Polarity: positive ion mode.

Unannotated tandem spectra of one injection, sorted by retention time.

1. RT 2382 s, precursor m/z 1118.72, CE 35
idx	mz	Relative intensity
1	677.36	44
2	718.39	19
3	820.34	78
4	987.48	21
5	1004.19	22
6	1074.62	11
7	1092.15	50
8	1100.40	100

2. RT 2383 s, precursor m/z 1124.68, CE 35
idx	mz	Relative intensity
1	994.53	5
2	995.60	7
3	1037.77	3
4	1038.69	3
5	1065.69	60
6	1066.65	100
7	1095.65	3
8	1096.72	4
9	1105.63	15
10	1106.62	28

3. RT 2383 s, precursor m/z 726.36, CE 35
idx	mz	Relative intensity
1	276.48	17
2	345.18	15
3	443.49	16
4	469.22	15
5	470.30	23
6	577.54	14
7	596.23	18
8	607.88	44
9	608.56	21
10	609.39	53
11	612.35	14
12	613.34	36
13	627.40	100
14	628.52	45
15	644.62	19
16	690.67	22
17	707.82	61
18	708.61	32

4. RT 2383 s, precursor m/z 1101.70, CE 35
idx	mz	Relative intensity
1	339.30	6
2	357.08	3
3	485.32	20
4	486.32	9
5	504.18	5
6	514.46	3
7	536.26	3
8	607.35	10
9	632.40	3
10	647.40	33
11	665.28	100
12	834.36	4
13	891.46	6
14	892.36	7
15	970.32	6
16	988.39	4
17	1043.35	22
18	1083.60	32

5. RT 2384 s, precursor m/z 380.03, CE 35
idx	mz	Relative intensity
1	311.91	100

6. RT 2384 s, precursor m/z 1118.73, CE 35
idx	mz	Relative intensity
1	403.02	95
2	432.11	76
3	485.42	63
4	486.05	54
5	720.41	60
6	834.09	47
7	892.58	92
8	908.28	100
9	1007.59	81
10	1026.38	40

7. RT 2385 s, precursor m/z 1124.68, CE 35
idx	mz	Relative intensity
1	863.52	2
2	994.56	6
3	995.58	6
4	1037.63	3
5	1038.63	4
6	1065.65	100
7	1066.62	81
8	1095.64	3
9	1096.62	3
10	1105.64	20
11	1106.62	21

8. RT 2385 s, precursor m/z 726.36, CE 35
idx	mz	Relative intensity
1	343.65	12
2	367.11	11
3	391.60	13
4	445.10	18
5	487.19	15
6	564.90	14
7	567.49	10
8	584.51	11
9	608.53	58
10	609.30	76
11	613.33	54
12	614.39	27
13	627.37	100
14	651.51	13
15	685.39	31
16	689.16	11
17	707.31	13
18	708.47	20

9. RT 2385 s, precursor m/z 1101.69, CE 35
idx	mz	Relative intensity
1	339.18	6
2	391.24	3
3	485.32	16
4	486.23	7
5	504.21	3
6	536.33	3
7	607.19	11
8	647.24	31
9	665.29	100
10	745.32	3
11	833.80	3
12	873.42	3
13	891.58	8
14	892.51	3
15	970.54	4
16	988.37	6
17	1043.54	22
18	1083.66	22

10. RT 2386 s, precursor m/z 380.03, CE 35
idx	mz	Relative intensity
1	311.91	100

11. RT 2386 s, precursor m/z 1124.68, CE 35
idx	mz	Relative intensity
1	864.53	2
2	994.57	4
3	995.60	6
4	1038.65	4
5	1065.66	43
6	1066.63	100
7	1096.78	3
8	1105.84	16
9	1106.66	20

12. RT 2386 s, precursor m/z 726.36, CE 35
idx	mz	Relative intensity
1	267.97	18
2	445.34	27
3	469.28	18
4	530.07	17
5	584.73	23
6	608.49	100
7	609.34	32
8	613.52	41
9	614.61	21
10	627.36	88
11	628.62	43
12	636.47	27
13	659.48	20
14	685.31	50
15	690.63	19
16	703.37	20
17	707.45	74
18	708.23	25
